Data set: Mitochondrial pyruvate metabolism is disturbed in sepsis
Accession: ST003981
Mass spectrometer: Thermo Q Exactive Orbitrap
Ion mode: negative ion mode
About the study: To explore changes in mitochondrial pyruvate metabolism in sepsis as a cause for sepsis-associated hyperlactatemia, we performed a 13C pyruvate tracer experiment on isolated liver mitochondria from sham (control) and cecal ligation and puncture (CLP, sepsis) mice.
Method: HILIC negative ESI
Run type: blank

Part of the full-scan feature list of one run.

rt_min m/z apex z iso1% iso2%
23.89 243.170 3.6e5 - - -
23.89 315.199 3.4e5 - - -
23.89 322.164 3.4e5 - - -
23.90 400.325 1.1e6 - - -
23.90 214.116 8.5e5 - - -
23.90 285.254 7.0e5 - - -
23.90 385.305 3.4e5 - - -
23.91 343.222 4.0e5 - - -
23.93 242.175 9.0e6 1 13 -
23.93 313.212 2.8e6 1 19 -
23.93 199.061 3.2e5 - - -
23.93 357.274 3.5e5 - - -
23.94 192.139 1.0e6 - - -
23.94 299.233 6.4e5 - - -
23.95 242.132 2.5e6 - - -
23.95 327.264 1.2e6 - - -
23.95 242.130 8.5e5 - - -
23.95 582.449 8.0e5 - - -
23.95 216.132 3.8e5 - - -
23.97 483.307 1.8e6 1 28 -
23.98 338.126 5.3e5 - - -
23.98 487.302 3.8e5 - - -
23.99 471.307 7.7e5 - - -
23.99 330.154 3.3e5 - - -
23.99 391.287 3.2e5 - - -
24.00 196.134 6.0e6 1 13 -
24.00 340.115 3.7e5 - - -
24.00 515.297 3.1e5 - - -
24.01 342.063 5.2e6 1 10 -
24.01 272.149 1.6e6 - - -
24.01 243.136 1.3e6 - - -
24.01 557.345 8.7e5 - - -
24.01 507.269 6.7e5 - - -
24.01 483.271 6.0e5 - - -
24.01 241.155 4.7e5 - - -
24.01 152.144 4.4e5 - - -
24.01 481.291 4.0e5 - - -
24.01 570.413 3.3e5 - - -
24.02 224.092 2.6e6 1 12 -
24.02 413.301 4.2e5 - - -
24.02 206.155 3.7e5 - - -
24.02 241.127 3.5e5 - - -
24.03 324.141 1.9e6 1 17 -
24.03 422.202 5.8e5 - - -
24.03 404.191 4.4e5 - - -
24.03 340.068 3.1e5 - - -
24.04 452.213 3.5e6 1 19 -
24.04 244.143 3.2e6 - - -
24.04 242.145 2.4e6 1 12 -
24.04 253.191 7.5e5 - - -
24.04 242.129 5.5e5 - - -
24.04 555.329 4.3e5 - - -
24.04 370.185 4.3e5 - - -
24.05 198.150 2.2e6 - - -
24.05 537.318 1.4e6 - - -
24.05 264.124 7.6e5 - - -
24.05 487.292 6.9e5 - - -
24.05 596.428 3.8e5 - - -
24.05 356.261 3.6e5 - - -
24.05 242.239 3.2e5 - - -
24.06 140.108 1.6e6 - - -
24.06 316.138 3.8e5 - - -
24.06 380.246 3.4e5 - - -
24.07 97.066 5.1e5 - - -
24.07 245.146 4.9e5 - - -
24.08 354.190 1.3e6 - - -
24.08 538.322 4.8e5 - - -
24.08 343.063 4.0e5 - - -
24.09 355.258 1.7e6 - - -
24.09 114.092 1.5e6 - - -
24.09 242.149 5.9e5 - - -
24.09 242.151 3.8e5 - - -
24.09 501.281 3.4e5 - - -
24.09 271.210 3.1e5 - - -
24.10 275.205 3.8e5 - - -
24.11 223.145 2.0e6 1 17 -
24.11 305.134 8.4e5 - - -
24.11 525.318 3.7e5 - - -
24.11 215.092 3.4e5 - - -
24.13 274.201 2.3e6 - - -
24.13 242.146 2.1e6 - - -
24.13 513.355 1.1e6 - - -
24.13 315.227 4.2e5 - - -
24.13 199.109 3.7e5 - - -
24.14 270.207 1.8e6 - - -
24.14 247.154 3.9e5 - - -
24.14 235.082 3.8e5 - - -
24.14 330.227 1.9e6 - - -
24.14 527.334 6.5e5 - - -
24.14 330.146 4.6e5 - - -
24.14 344.169 4.4e5 - - -
24.14 494.333 3.6e5 - - -
24.15 73.029 5.6e6 - - -
24.15 270.087 1.6e6 - - -
24.16 251.131 6.2e5 - - -
24.16 245.158 3.5e5 - - -
24.16 123.009 3.1e5 - - -
24.17 209.067 4.2e6 1 8 7
24.17 210.066 4.6e5 - - -
24.17 331.230 3.5e5 - - -
24.17 343.222 3.3e5 - - -
24.18 281.186 1.4e6 - - -
24.18 185.129 3.4e5 - - -
24.19 226.136 1.2e6 - - -
24.20 326.159 8.7e5 - - -
24.20 324.191 7.4e5 - - -
24.20 246.134 3.2e5 - - -
24.21 240.160 1.2e7 1 15 -
24.21 242.146 1.2e6 - - -
24.22 303.199 3.4e5 - - -
24.22 117.925 3.2e5 - - -
24.23 467.276 3.9e5 - - -
24.24 469.292 1.1e7 1 25 5
24.24 521.323 1.5e6 - - -
24.24 497.359 1.1e6 - - -
24.25 436.218 7.5e6 1 15 -
24.25 297.181 1.8e6 - - -
24.25 468.316 4.2e5 - - -
24.25 542.353 4.0e5 - - -
24.25 165.056 4.0e5 - - -
24.26 491.273 1.1e6 1 27 -
24.26 508.339 9.3e5 - - -
24.26 465.297 3.5e5 - - -
24.27 326.068 2.1e6 - - -
24.27 469.328 1.2e6 - - -
24.27 509.323 5.0e5 - - -
24.27 429.260 4.6e5 - - -
24.27 372.033 4.2e5 - - -
24.27 570.340 3.7e5 - - -
24.27 586.335 3.7e5 - - -
24.27 636.495 3.5e5 - - -
24.28 199.134 1.0e6 - - -
24.28 522.327 4.9e5 - - -
24.28 653.494 4.8e5 - - -
24.28 497.286 4.3e5 - - -
24.28 298.184 3.8e5 - - -
24.29 523.339 1.6e6 1 36 -
24.29 455.312 1.3e6 - - -
24.29 438.215 6.9e5 - - -
24.29 271.174 5.8e5 - - -
24.29 580.433 5.3e5 - - -
24.29 528.329 4.1e5 - - -
24.29 484.302 3.4e5 - - -
24.29 498.362 3.3e5 - - -
24.30 475.278 9.0e6 - - -
24.30 126.129 2.0e6 - - -
24.30 541.349 1.2e6 - - -
24.30 284.102 8.9e5 - - -
24.30 553.313 7.1e5 - - -
24.30 264.118 7.0e5 - - -
24.30 450.234 5.0e5 - - -
24.30 278.139 3.3e5 - - -
24.30 199.061 3.2e5 - - -
24.30 399.249 3.2e5 - - -
24.31 262.121 1.7e6 - - -
24.31 322.131 1.5e6 - - -
24.31 467.312 1.4e6 - - -
24.31 133.924 4.2e5 - - -
24.31 75.034 4.2e5 - - -
24.31 240.870 3.7e5 - - -
24.31 336.147 3.5e5 - - -
24.31 389.199 3.4e5 - - -
24.31 88.988 3.3e5 - - -
24.31 340.138 3.2e5 - - -
24.32 270.170 3.7e6 - - -
24.32 437.222 1.2e6 - - -
24.32 493.328 7.6e5 1 38 -
24.32 456.315 3.9e5 - - -
24.33 226.139 5.4e6 - - -
24.33 128.108 4.2e6 1 9 -
24.33 324.120 1.3e6 - - -
24.33 522.355 3.6e5 - - -
24.34 289.139 5.1e5 - - -
24.34 346.102 4.2e5 - - -
24.34 227.142 3.4e6 - - -
24.34 182.155 2.9e6 - - -
24.34 74.033 2.7e6 - - -
24.34 406.207 1.4e6 - - -
24.34 652.490 1.2e6 - - -
24.34 507.344 1.1e6 - - -
24.34 226.133 7.9e5 - - -
24.34 453.309 7.7e5 - - -
24.34 497.323 6.7e5 - - -
24.34 495.343 6.7e5 - - -
24.34 477.285 4.3e5 - - -
24.34 485.359 4.3e5 - - -
24.34 229.155 3.8e5 - - -
24.35 308.146 4.4e6 - - -
24.35 628.283 6.7e5 - - -
24.35 724.412 6.6e5 - - -
24.35 540.337 5.2e5 - - -
24.35 401.265 4.3e5 - - -
24.35 470.331 3.5e5 - - -
24.35 102.932 3.3e5 - - -
24.35 301.183 3.1e5 - - -
24.36 226.140 5.2e6 - - -
24.36 113.024 2.1e6 - - -
24.36 170.116 3.2e5 - - -
24.37 388.196 1.3e6 - - -
24.37 524.371 4.5e5 - - -
24.37 242.146 4.0e5 - - -
24.37 170.122 3.5e5 - - -
24.38 171.122 5.0e6 - - -
24.38 476.282 2.6e6 - - -
24.38 539.334 1.5e6 - - -
24.38 311.121 8.9e5 - - -
24.38 227.154 6.3e5 - - -
24.38 342.154 5.4e5 - - -
24.38 149.045 3.1e5 - - -
24.39 284.149 1.9e6 1 19 -
24.39 226.180 7.2e5 - - -
24.39 540.365 4.9e5 - - -
24.39 183.158 4.4e5 - - -
24.39 538.350 4.0e5 - - -
24.39 501.281 3.2e5 - - -
24.40 309.150 7.0e5 - - -
24.40 152.035 4.0e5 - - -
24.40 298.128 3.7e5 - - -
24.40 310.125 3.3e5 - - -
24.40 167.091 3.3e5 - - -
24.41 368.170 3.1e5 - - -
24.42 526.358 6.8e5 - - -
24.42 201.132 4.7e5 - - -
24.42 240.870 3.2e5 - - -
24.43 207.122 4.0e5 - - -
24.43 273.145 3.1e5 - - -
24.43 255.170 3.1e5 - - -
24.44 258.134 8.3e6 1 15 -
24.44 299.196 5.3e5 - - -
24.44 468.307 3.9e5 - - -
24.44 553.349 3.7e5 - - -
24.45 243.123 4.0e5 - - -
24.46 226.151 3.1e6 - - -
24.46 512.334 1.7e6 1 32 -
24.46 427.280 3.1e5 - - -
24.47 286.265 4.1e5 - - -
24.47 241.192 3.7e5 - - -
24.47 536.370 3.4e5 - - -
24.48 101.024 1.0e7 - - -
24.48 315.227 3.2e5 - - -
24.49 345.201 3.9e5 - - -
24.49 172.134 3.9e5 - - -
24.50 301.175 5.9e5 - - -
24.51 102.056 3.5e5 - - -
24.52 200.129 3.8e6 - - -
24.52 323.196 3.2e5 - - -
24.52 181.051 3.1e5 - - -
24.53 267.170 4.5e5 - - -
24.53 110.025 3.2e5 - - -
24.54 99.009 1.1e6 - - -
24.54 481.328 5.3e5 - - -
24.54 212.137 3.6e5 - - -
24.54 154.124 3.4e5 - - -
24.54 525.354 2.1e6 - - -
24.54 285.181 1.4e6 - - -
24.58 574.387 8.2e5 1 31 -
24.59 327.191 6.9e5 - - -
24.60 330.191 6.9e5 - - -
24.60 283.202 4.8e5 - - -
24.60 199.061 3.5e5 - - -
24.61 359.225 3.9e5 - - -
24.61 225.113 3.8e5 - - -
24.61 259.173 3.7e5 - - -
24.61 265.131 3.7e5 - - -
24.61 156.067 3.2e5 - - -
24.63 213.132 3.4e5 - - -
24.63 287.196 3.3e5 - - -
24.64 312.126 1.5e6 - - -
24.64 239.148 3.7e5 - - -
24.64 195.102 3.4e5 - - -
24.65 258.170 2.3e6 - - -
24.65 509.360 1.2e6 1 36 -
24.66 251.176 6.8e5 - - -
24.66 137.061 3.3e5 - - -
24.67 142.124 5.0e6 - - -
24.67 226.152 7.8e5 - - -
24.67 191.108 5.9e5 - - -
24.68 240.124 3.7e6 - - -
24.68 208.098 3.9e5 - - -
24.68 134.025 3.5e5 - - -
24.68 248.165 3.2e5 - - -
24.69 197.118 1.8e6 - - -
24.69 292.154 9.3e5 - - -
24.69 301.248 7.0e5 - - -
24.69 225.132 4.5e5 - - -
24.69 315.199 3.2e5 - - -
24.70 226.140 7.5e5 - - -
24.70 338.268 6.4e5 - - -
24.70 367.295 3.1e5 - - -
24.71 344.206 5.5e6 - - -
24.71 310.165 3.3e6 1 18 -
24.71 566.454 2.2e6 1 36 -
24.71 328.175 1.0e6 - - -
24.71 246.134 3.3e5 - - -
24.72 339.300 4.5e6 - - -
24.73 511.339 3.1e6 1 31 -
24.73 306.181 7.9e5 - - -
24.73 167.071 7.3e5 - - -
24.73 234.113 5.6e5 - - -
24.73 130.087 3.1e5 - - -
24.74 184.134 3.4e6 1 12 -
24.74 320.162 1.4e6 - - -
24.74 289.165 1.0e6 - - -
24.74 372.201 6.4e5 - - -
24.74 370.258 5.9e5 - - -
24.74 322.159 4.6e5 - - -
24.74 210.077 4.3e5 - - -
24.74 114.020 3.7e5 - - -
24.74 140.144 3.3e5 - - -
24.74 454.280 3.2e5 - - -
24.75 242.176 7.4e6 1 12 -
24.75 345.209 1.0e6 - - -
24.75 344.262 8.0e5 - - -
24.75 143.127 4.6e5 - - -
24.76 227.128 1.2e7 1 15 -
24.76 113.024 2.6e6 - - -
24.76 267.179 1.5e6 - - -
24.76 370.185 1.4e6 - - -
24.76 270.207 1.4e6 - - -
24.76 225.160 7.5e5 - - -
24.76 385.269 6.8e5 - - -
24.76 340.284 3.7e5 - - -
24.76 217.071 3.4e5 - - -
24.77 340.303 9.3e5 - - -
24.77 86.061 3.4e5 - - -
24.78 343.258 3.9e6 - - -
24.78 166.124 5.7e5 - - -
24.78 241.127 4.9e5 - - -
24.78 341.279 3.3e5 - - -
24.78 328.231 3.2e5 - - -
24.79 244.174 5.9e5 - - -
24.79 456.296 4.3e5 - - -
24.79 357.310 3.5e5 - - -
24.79 261.196 3.3e5 - - -
24.79 371.189 3.1e5 - - -
24.80 250.108 3.9e5 - - -
24.80 158.110 3.1e5 - - -
24.81 283.238 1.5e6 - - -
24.81 340.175 7.0e5 - - -
24.81 345.274 6.2e5 - - -
24.82 213.149 1.0e6 - - -
24.82 340.138 9.6e5 - - -
24.82 285.254 6.0e5 - - -
24.82 348.156 3.5e5 - - -
24.82 316.175 3.1e5 - - -
24.84 266.139 2.0e6 1 18 -
24.84 324.144 1.0e6 - - -
24.85 411.122 6.1e5 - - -
24.85 157.100 3.6e5 - - -
24.86 243.171 3.8e6 - - -
24.86 302.196 2.2e6 1 16 -
24.86 267.207 6.4e5 - - -
24.87 271.154 3.1e5 - - -
24.88 315.227 8.1e5 - - -
24.88 138.092 7.0e5 - - -
24.89 334.177 4.6e5 - - -
24.90 156.106 5.0e5 - - -
24.91 299.204 4.9e6 1 8 -
24.91 312.180 4.3e6 1 16 -
24.91 238.108 3.6e6 1 12 -
24.91 296.149 1.4e6 - - -
24.91 220.097 6.5e5 - - -
24.91 483.307 4.1e5 - - -
24.91 285.189 3.7e5 - - -
24.91 343.185 3.7e5 - - -
24.91 223.061 3.6e5 - - -
24.91 298.237 3.1e5 - - -
24.92 329.207 1.0e6 - - -
24.92 255.207 6.9e5 - - -
24.94 226.139 4.6e5 - - -
24.95 306.133 5.4e5 - - -
24.96 375.277 1.5e6 1 22 29
24.96 341.206 7.3e5 - - -
24.96 278.139 3.2e5 - - -
24.96 312.144 3.1e5 - - -
24.98 323.196 4.3e5 - - -
24.98 236.096 4.2e5 - - -
24.98 250.217 3.8e5 - - -
25.00 556.361 5.2e5 - - -
25.00 574.387 3.2e5 - - -
25.01 509.360 1.9e6 - - -
25.01 402.296 3.6e5 - - -
25.02 268.155 4.6e6 1 14 -
25.02 347.232 1.5e6 1 25 -
25.05 427.317 3.6e5 - - -
25.06 318.182 1.1e6 - - -
25.06 128.072 6.9e5 - - -
25.06 321.180 6.1e5 - - -
25.06 407.254 5.2e5 - - -
25.06 237.160 4.9e5 - - -
25.06 356.079 3.6e5 - - -
25.06 199.145 3.5e5 - - -
25.07 143.108 8.0e6 1 9 -
25.07 73.030 4.5e6 - - -
25.07 153.092 8.2e5 - - -
25.07 209.118 7.2e5 - - -
25.07 225.149 5.9e5 - - -
25.07 322.164 4.6e5 - - -
25.07 178.124 3.8e5 - - -
25.07 316.167 3.4e5 - - -
